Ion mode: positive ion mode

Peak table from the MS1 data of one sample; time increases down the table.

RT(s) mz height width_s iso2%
909 603.559 6.3e1 10 -
909 541.450 5.1e1 4 -
909 394.338 4.9e1 13 -
909 597.612 3.1e1 6 -
910 746.545 6.9e1 15 -
910 439.396 6.4e1 10 -
910 286.908 5.9e1 18 -
910 568.464 5.8e1 6 -
910 631.579 5.2e1 4 -
910 486.494 4.5e1 19 -
910 688.654 4.1e1 7 -
910 686.515 3.9e1 5 -
910 338.343 3.1e1 5 -
910 141.962 8.6e1 9 -
910 115.967 8.6e1 32 -
910 110.020 7.6e1 46 -
910 437.375 6.4e1 4 -
910 421.351 6.3e1 7 -
910 113.968 5.0e1 34 -
910 429.305 4.3e1 5 -
910 313.908 4.1e1 3 -
910 728.528 3.2e1 6 -
911 514.431 8.7e1 15 -
911 457.450 5.9e1 30 -
911 686.638 3.8e1 5 -
911 137.967 3.1e1 11 -
911 605.571 7.5e1 6 -
911 599.513 6.8e1 9 -
911 475.396 6.7e1 8 -
911 499.390 4.7e1 11 -
911 117.964 3.8e1 12 -
911 651.650 3.8e1 8 -
911 138.979 3.5e1 11 -
911 707.477 3.4e1 6 -
911 185.993 3.4e1 7 -
912 526.424 1.2e2 16 -
912 616.558 1.1e2 5 -
912 595.581 7.2e1 5 -
912 448.388 7.2e1 11 -
912 621.605 6.5e1 6 -
912 541.434 5.6e1 3 -
912 535.231 4.7e1 4 -
912 675.645 3.6e1 7 -
912 244.890 3.1e1 8 -
912 511.500 1.2e2 5 -
912 422.371 8.8e1 27 -
912 489.413 6.7e1 8 -
912 485.378 6.5e1 13 -
912 716.547 5.9e1 5 -
912 494.805 5.5e1 11 -
912 541.549 5.3e1 9 -
912 420.351 4.6e1 7 -
912 313.904 3.8e1 4 -
913 556.470 1.5e2 7 -
913 456.448 1.5e2 35 -
913 502.432 1.2e2 47 -
913 658.501 9.8e1 13 -
913 622.611 9.6e1 21 -
913 579.559 9.2e1 16 -
913 498.394 8.6e1 34 -
913 585.506 7.8e1 4 -
913 434.368 6.5e1 29 -
913 609.603 6.0e1 5 -
913 555.560 5.9e1 6 -
913 703.523 4.7e1 11 -
913 569.577 4.7e1 6 -
913 660.490 4.6e1 11 -
913 158.968 4.2e1 6 -
913 438.397 1.4e2 12 -
913 514.436 8.0e1 5 -
913 460.383 6.6e1 13 -
913 623.618 6.4e1 7 -
913 674.645 6.3e1 7 -
913 401.284 6.0e1 14 -
913 449.379 5.6e1 9 -
913 453.782 4.8e1 13 -
913 666.650 4.5e1 3 -
913 458.354 3.8e1 5 -
913 443.430 3.3e1 7 -
913 710.634 3.3e1 5 -
914 628.531 1.3e2 3 -
914 634.617 1.1e2 10 -
914 465.411 1.0e2 23 -
914 282.278 8.1e1 7 -
914 454.359 6.3e1 4 -
914 619.579 6.2e1 12 -
914 459.353 6.1e1 4 -
914 241.889 4.9e1 5 -
914 183.968 3.9e1 16 -
914 568.563 1.2e2 8 -
914 615.524 8.4e1 4 -
914 366.316 7.6e1 18 -
914 515.431 5.8e1 7 -
914 494.812 5.0e1 4 -
914 256.915 4.0e1 8 -
915 529.428 1.0e2 4 -
915 616.563 1.0e2 3 -
915 540.438 8.5e1 41 -
915 644.590 7.9e1 4 -
915 603.550 7.9e1 5 -
